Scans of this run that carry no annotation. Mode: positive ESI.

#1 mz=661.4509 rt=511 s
Dominant, >40%: m/z 661.4526
Intermediate, 10-40%: m/z 235.1593, 658.9793, 659.4756
Minor, <10%: m/z 87.0450, 101.0954, 115.0742, 157.1244, 206.1345, 224.1658, 236.1705, 264.1795, 272.0738, 289.2094, 293.7072, 337.1133, 621.5563, 650.9509

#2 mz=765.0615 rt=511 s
Dominant, >40%: m/z 117.0900
Intermediate, 10-40%: m/z 101.0737, 118.0951, 175.1322, 190.9040, 204.1524, 233.1758, 262.1920, 291.2200, 337.1142, 365.1380, 425.3145, 763.5134
Minor, <10%: m/z 166.1314, 325.3098, 439.2260, 583.4434, 706.5034

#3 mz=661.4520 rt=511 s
Dominant, >40%: m/z 661.4532
Intermediate, 10-40%: m/z 658.9800
Minor, <10%: m/z 99.0835, 115.0788, 157.1217, 177.1266, 197.1942, 200.1292, 264.1776, 284.8180, 293.2070, 337.1076, 365.1335, 418.7887, 481.3148, 650.4504, 655.9977, 659.4913

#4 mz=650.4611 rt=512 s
Dominant, >40%: m/z 337.1068
Intermediate, 10-40%: m/z 157.1200, 233.1790, 338.1069
Minor, <10%: m/z 81.0340, 99.0806, 115.0748, 117.0907, 167.9878, 206.1411, 215.1549, 235.1650, 291.2133, 293.7048, 339.1124, 429.2816, 543.3481, 647.4233

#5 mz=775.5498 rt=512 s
Dominant, >40%: m/z 117.0906, 175.1325, 215.1462
Intermediate, 10-40%: m/z 115.0773, 157.1123, 186.1222, 233.1755, 244.1488, 273.1863, 291.2130, 302.2101, 331.2314, 693.9873, 736.0319
Minor, <10%: m/z 81.0301, 99.0788, 118.0956, 251.1855

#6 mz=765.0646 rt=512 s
Dominant, >40%: m/z 117.0914, 175.1363
Intermediate, 10-40%: m/z 117.0714, 118.0919, 146.1134, 204.1522, 233.1726, 234.1781, 262.1892, 291.2172, 337.1038, 349.2537, 371.2425, 407.3036, 425.2142, 426.2235, 744.8465, 763.4801

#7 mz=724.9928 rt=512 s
Dominant, >40%: m/z 87.0440, 724.9949
Intermediate, 10-40%: m/z 101.0973, 117.0932, 175.1306, 233.1753, 241.1111, 258.1640, 313.2072, 337.1069, 359.2062, 365.1328, 588.6673, 675.4598, 685.4377, 704.4664, 722.9750, 723.0338

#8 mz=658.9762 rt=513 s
Dominant, >40%: m/z 87.0452, 215.1550, 658.9769
Intermediate, 10-40%: m/z 81.0313, 89.0594, 99.0799, 101.0256, 117.0885, 123.1187, 145.0898, 173.1121, 293.7127, 305.8780, 322.2260, 337.0997, 383.1393, 653.0493, 657.3583

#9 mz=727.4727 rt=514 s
Dominant, >40%: m/z 727.4734
Intermediate, 10-40%: m/z 87.0429, 724.9949, 725.4976
Minor, <10%: m/z 81.0301, 117.0928, 175.1327, 185.1195, 186.1243, 200.1215, 203.1268, 229.1450, 233.1726, 287.1860, 316.2063, 337.1029, 675.4573, 704.4796

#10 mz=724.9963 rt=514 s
Dominant, >40%: m/z 87.0433, 725.0026
Intermediate, 10-40%: m/z 117.0892, 175.1312, 204.1539, 229.1400, 337.1060, 399.2345, 704.4666, 704.9659, 722.5206, 723.0308
Minor, <10%: m/z 145.0953, 203.1245, 205.1218, 316.2082, 345.2443, 589.3721

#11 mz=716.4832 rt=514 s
Dominant, >40%: m/z 87.0448
Intermediate, 10-40%: m/z 117.0901, 203.1308, 229.1424
Minor, <10%: m/z 88.0480, 175.1292, 186.1232, 200.1233, 233.1736, 287.1809, 291.2174, 319.2171, 334.7552, 341.1991, 487.3234, 713.4692, 713.7979, 713.9814

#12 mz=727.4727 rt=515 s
Dominant, >40%: m/z 727.4733
Intermediate, 10-40%: m/z 87.0437, 724.9963, 725.4980
Minor, <10%: m/z 117.0909, 175.1311, 186.1281, 200.1250, 203.1262, 229.1455, 258.1632, 261.1682, 264.1839, 287.1820, 337.1061, 341.1963, 704.4706, 704.9671

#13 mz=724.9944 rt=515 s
Dominant, >40%: m/z 87.0434, 724.9967
Intermediate, 10-40%: m/z 81.0298, 145.0856, 175.1335, 203.1263, 233.1719, 704.4691, 704.9773, 722.5198, 723.0117
Minor, <10%: m/z 108.0880, 117.0887, 229.1398, 287.1848, 313.2064, 337.1107, 705.4722

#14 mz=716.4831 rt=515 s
Dominant, >40%: m/z 87.0440
Intermediate, 10-40%: m/z 203.1284, 229.1441
Minor, <10%: m/z 76.0750, 81.0295, 117.0905, 145.0849, 175.1331, 200.1226, 216.9253, 233.1738, 258.1684, 261.1675, 262.1708, 287.1824, 307.2349, 313.2602, 695.3805

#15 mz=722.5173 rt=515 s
Dominant, >40%: m/z 87.0440
Intermediate, 10-40%: m/z 81.0319, 117.0923, 175.1300, 203.1273, 337.1026, 722.5224
Minor, <10%: m/z 88.0465, 115.0730, 256.1242, 258.1671, 261.1622, 266.1568, 291.2155, 316.7073, 646.4260, 675.4547, 704.4722

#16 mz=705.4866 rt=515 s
Dominant, >40%: m/z 87.0440, 365.1349
Intermediate, 10-40%: m/z 115.0743, 117.0884, 137.1130, 175.1281, 206.1388, 223.0586, 225.0457, 233.1704, 285.0063, 300.0487, 337.0980, 356.0695, 366.1377, 373.0909, 445.1175, 579.9924

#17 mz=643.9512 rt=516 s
Dominant, >40%: m/z 206.1385, 640.4200, 640.9071, 643.9500
Intermediate, 10-40%: m/z 81.0319, 99.0802, 115.0776, 157.1206, 233.1527, 322.2259, 337.1009, 372.2469, 429.2827, 556.5605, 574.9283, 623.4039, 641.4302, 641.5061

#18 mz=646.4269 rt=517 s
Dominant, >40%: m/z 337.1051, 646.4287
Intermediate, 10-40%: m/z 643.9578, 644.4551
Minor, <10%: m/z 81.0327, 87.0438, 101.0970, 117.0899, 157.1193, 175.1335, 206.1429, 214.7956, 406.8065, 425.2199, 533.2914, 623.9310, 643.4831, 644.3676

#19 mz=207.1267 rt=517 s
Dominant, >40%: m/z 148.0876, 165.1138, 207.1240
Intermediate, 10-40%: m/z 124.0854, 166.0972
Minor, <10%: m/z 83.0367, 83.0608, 84.0443, 125.0721, 149.0887, 150.0719, 162.1023, 167.1027

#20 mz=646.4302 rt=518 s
Dominant, >40%: m/z 337.1038, 646.4290
Intermediate, 10-40%: m/z 623.4143, 643.9502, 644.4550
Minor, <10%: m/z 87.0376, 99.0783, 175.1280, 206.1453, 233.1825, 264.1532, 365.1329, 429.2831, 465.3931, 527.3752, 623.8583, 643.4830, 644.5140

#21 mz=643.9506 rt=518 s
Dominant, >40%: m/z 157.1243, 215.1648, 337.1065, 640.4016, 640.9044, 641.4135, 641.4490, 643.9448
Intermediate, 10-40%: m/z 99.0787, 101.0713, 115.0769, 191.8962, 207.1501, 264.1814, 284.8315, 285.2097, 585.6829, 641.9214

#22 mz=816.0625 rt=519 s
Dominant, >40%: m/z 816.0659
Intermediate, 10-40%: m/z 117.0886, 337.1049, 813.0847, 813.5807
Minor, <10%: m/z 175.1319, 184.0743, 244.1624, 272.1776, 284.8141, 286.8479, 331.2135, 365.1385, 727.9664, 729.9738, 791.5486, 812.0740, 814.5517

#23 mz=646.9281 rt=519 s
Dominant, >40%: m/z 337.1041, 646.9329
Intermediate, 10-40%: m/z 99.0784, 206.1415, 643.9536, 644.4604, 644.9481
Minor, <10%: m/z 103.0360, 215.1608, 286.1958, 337.0422, 349.2751, 421.3271, 427.2765, 450.4491, 476.2954, 594.4134, 645.3022

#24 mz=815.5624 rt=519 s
Dominant, >40%: m/z 815.5632
Intermediate, 10-40%: m/z 813.0848, 813.5902
Minor, <10%: m/z 117.0900, 131.0318, 175.1329, 176.1341, 186.1213, 215.1500, 244.1658, 273.1862, 337.0967, 365.1404, 408.2966, 804.5631, 805.0616, 812.5790, 814.0157

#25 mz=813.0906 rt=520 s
Dominant, >40%: m/z 805.0696, 813.0819
Intermediate, 10-40%: m/z 99.0838, 103.0778, 117.0887, 175.1351, 176.1429, 218.9240, 233.1721, 302.2104, 338.1068, 448.3000, 677.4330, 679.9849, 692.8449, 785.2518, 809.5396, 811.1060

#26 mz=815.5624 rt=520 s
Dominant, >40%: m/z 815.5609
Intermediate, 10-40%: m/z 117.0900, 813.0851, 813.5854
Minor, <10%: m/z 101.0972, 175.1328, 186.1242, 233.1770, 244.1702, 319.8877, 337.1039, 341.2455, 365.1317, 805.0613, 811.9536, 812.0537, 812.5776, 813.5004

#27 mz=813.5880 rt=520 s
Dominant, >40%: m/z 813.5815
Intermediate, 10-40%: m/z 81.0309, 117.0910, 175.1314, 186.1254, 273.1865, 331.2106, 429.2838, 448.3373
Minor, <10%: m/z 103.0816, 118.0951, 313.1978, 337.1057, 340.2554, 545.3610, 677.4293, 811.6106, 812.0196

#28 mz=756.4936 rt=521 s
Dominant, >40%: m/z 754.0174, 756.4949
Intermediate, 10-40%: m/z 87.0443, 337.1014, 754.5092
Minor, <10%: m/z 117.0955, 157.1170, 200.1181, 215.1432, 231.1612, 258.1651, 287.6827, 316.2064, 338.1076, 445.2309, 624.7331, 711.9431, 733.4407

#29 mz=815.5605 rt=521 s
Dominant, >40%: m/z 815.5627
Intermediate, 10-40%: m/z 813.0840, 813.5858
Minor, <10%: m/z 81.0304, 117.0917, 157.0988, 175.1323, 186.1249, 215.1521, 244.1648, 273.1898, 302.7092, 337.1040, 795.5353, 805.0635, 812.0823, 812.5873, 812.9990

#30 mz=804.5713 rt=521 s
Dominant, >40%: m/z 117.0918, 175.1328, 244.1648
Intermediate, 10-40%: m/z 81.0303, 115.0743, 157.1220, 186.1249, 215.1445, 233.1729, 291.2142, 802.5379
Minor, <10%: m/z 101.0984, 102.0977, 186.1059, 273.1852, 313.2002, 389.2516, 795.5521

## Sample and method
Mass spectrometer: maXis
Run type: blank
Study: Danone fermentation study
Repository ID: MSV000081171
